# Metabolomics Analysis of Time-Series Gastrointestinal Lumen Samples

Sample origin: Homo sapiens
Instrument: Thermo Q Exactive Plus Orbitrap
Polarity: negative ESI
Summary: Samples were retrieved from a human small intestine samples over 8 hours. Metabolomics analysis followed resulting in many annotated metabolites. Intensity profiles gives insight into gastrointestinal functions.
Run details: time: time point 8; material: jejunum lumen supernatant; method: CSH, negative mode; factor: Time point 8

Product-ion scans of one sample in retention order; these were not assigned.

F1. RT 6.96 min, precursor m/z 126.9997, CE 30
> 30 %: 73.9106 80.6291 99.5717 105.5576 106.0062.

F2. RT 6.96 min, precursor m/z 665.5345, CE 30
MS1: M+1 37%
> 30 %: 99.9686 122.8863 132.9425 532.7953.

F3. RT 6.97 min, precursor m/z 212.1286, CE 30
> 30 %: 92.0490 140.9999 146.0960 148.1116. 10–30 %: 136.0420 156.0110. ≤ 10 %: 93.0328 212.1308.

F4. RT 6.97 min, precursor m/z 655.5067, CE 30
> 30 %: 304.2061 463.2721 505.3159. 10–30 %: 387.6636 505.9341 539.3627.

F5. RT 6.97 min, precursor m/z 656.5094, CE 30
> 30 %: 164.1284 212.2393 349.3092 506.3175.

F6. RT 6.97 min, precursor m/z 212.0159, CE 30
> 30 %: 92.0491 140.9999 146.0961 148.1117. 10–30 %: 136.0422 156.0108. ≤ 10 %: 134.0266.

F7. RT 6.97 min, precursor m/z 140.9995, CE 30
> 30 %: 72.2648 88.6458 96.4829.

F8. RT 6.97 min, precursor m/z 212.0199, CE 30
> 30 %: 141.0000 146.0959 148.1116. 10–30 %: 92.0490 136.0422 156.0110. ≤ 10 %: 134.0263.

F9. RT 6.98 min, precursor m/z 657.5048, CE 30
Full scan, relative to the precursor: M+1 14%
> 30 %: 78.0000 81.8929 203.1011 213.7513.

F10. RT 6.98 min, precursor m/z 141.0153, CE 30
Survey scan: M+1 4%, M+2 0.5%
> 30 %: 87.8109 137.2921.

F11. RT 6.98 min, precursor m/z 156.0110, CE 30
> 30 %: 92.0490 156.0110. ≤ 10 %: 78.9719 79.9795.

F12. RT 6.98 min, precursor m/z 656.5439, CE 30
> 30 %: 126.1671 130.1542 165.0949 207.8964 241.9351 304.2079 315.8944 347.1901 614.6612.

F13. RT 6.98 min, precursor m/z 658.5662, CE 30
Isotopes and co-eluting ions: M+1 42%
> 30 %: 203.0983 315.9790 324.3947 480.2966.

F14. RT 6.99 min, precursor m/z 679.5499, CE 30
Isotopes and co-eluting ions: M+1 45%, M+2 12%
> 30 %: 253.0660 261.1248 304.2107 487.3504 528.5016 642.2793.

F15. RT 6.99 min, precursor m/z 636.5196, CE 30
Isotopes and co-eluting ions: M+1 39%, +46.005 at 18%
> 30 %: 163.1875 268.7740 287.8440 304.2189.

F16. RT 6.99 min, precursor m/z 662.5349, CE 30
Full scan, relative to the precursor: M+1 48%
> 30 %: 86.3213 90.2481 123.3509 140.6634 201.2712 244.1596 425.8449 544.5089.

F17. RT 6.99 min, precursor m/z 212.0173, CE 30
> 30 %: 92.0490 141.0000 146.0960 148.1116. 10–30 %: 136.0422 156.0111. ≤ 10 %: 134.0265.

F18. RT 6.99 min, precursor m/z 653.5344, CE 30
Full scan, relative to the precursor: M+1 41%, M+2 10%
> 30 %: 81.9037 351.7741 576.8713 645.4987.

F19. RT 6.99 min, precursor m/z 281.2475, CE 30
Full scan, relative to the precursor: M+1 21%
> 30 %: 281.2476. ≤ 10 %: 70.3100.

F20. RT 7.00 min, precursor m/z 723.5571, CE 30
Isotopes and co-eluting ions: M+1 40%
> 30 %: 281.2474. ≤ 10 %: 117.0350 282.2503 304.2052.

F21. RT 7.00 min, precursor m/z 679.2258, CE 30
> 30 %: 73.0442 107.0583 203.0976 274.9399.

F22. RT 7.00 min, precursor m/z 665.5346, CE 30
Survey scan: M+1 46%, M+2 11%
> 30 %: 140.8335 201.7789 304.2188 419.6898 517.7988 543.5992.

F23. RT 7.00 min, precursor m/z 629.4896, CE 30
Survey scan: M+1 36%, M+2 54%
> 30 %: 70.0974 252.1686 304.1957 304.2315 355.7076 357.4279 397.0664 451.9107.

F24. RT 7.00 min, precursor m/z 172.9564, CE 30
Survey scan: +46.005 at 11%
> 30 %: 154.9458. 10–30 %: 172.9565. ≤ 10 %: 76.9684.

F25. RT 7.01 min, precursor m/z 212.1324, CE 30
> 30 %: 92.0490 140.9999 146.0959 148.1116. 10–30 %: 136.0423 156.0110. ≤ 10 %: 134.0267.

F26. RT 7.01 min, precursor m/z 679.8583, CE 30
> 30 %: 92.4144 203.9918 244.9988 408.5044.

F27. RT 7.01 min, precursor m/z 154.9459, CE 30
> 30 %: 154.9458. ≤ 10 %: 72.9913 73.2719 80.2139.

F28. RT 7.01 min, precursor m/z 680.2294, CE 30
> 30 %: 117.0914 238.7424 279.8819 328.7112 405.3925.

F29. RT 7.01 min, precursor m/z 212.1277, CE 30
> 30 %: 92.0490 141.0000 146.0960 148.1116. 10–30 %: 136.0420 156.0110.

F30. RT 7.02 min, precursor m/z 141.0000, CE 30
> 30 %: 73.4479 77.6938 78.6600 97.3747 103.4021.

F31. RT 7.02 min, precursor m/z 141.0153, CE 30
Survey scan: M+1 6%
> 30 %: 108.0242 112.2737 127.5121.

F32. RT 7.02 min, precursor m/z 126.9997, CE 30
> 30 %: 99.1127 101.2626 103.3750.

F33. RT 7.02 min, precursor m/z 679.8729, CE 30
> 30 %: 107.0919 137.9584 304.2086 314.6577 458.4333 563.4407.

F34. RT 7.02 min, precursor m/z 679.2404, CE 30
> 30 %: 70.0311 80.8247 121.2215 237.3897 371.2262 463.8858.

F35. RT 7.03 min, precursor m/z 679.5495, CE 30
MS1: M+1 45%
> 30 %: 99.9372 100.0061 142.9533 228.0429 304.2133.

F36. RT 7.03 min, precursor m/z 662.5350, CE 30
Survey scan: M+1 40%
> 30 %: 304.1960 304.2306.

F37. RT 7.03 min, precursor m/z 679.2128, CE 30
> 30 %: 111.5533 112.2035 126.6397 201.2429 201.2641 257.9822.

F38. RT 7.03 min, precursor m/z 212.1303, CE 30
> 30 %: 140.9999 146.0960 148.1117. 10–30 %: 92.0491 136.0421 156.0108. ≤ 10 %: 134.0267.

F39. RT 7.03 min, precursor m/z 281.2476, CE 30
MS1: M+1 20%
> 30 %: 281.2476. ≤ 10 %: 281.1572 281.1713 281.3203.

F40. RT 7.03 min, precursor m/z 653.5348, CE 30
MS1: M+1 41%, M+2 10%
> 30 %: 100.1123 119.8348 131.9187 201.2583.
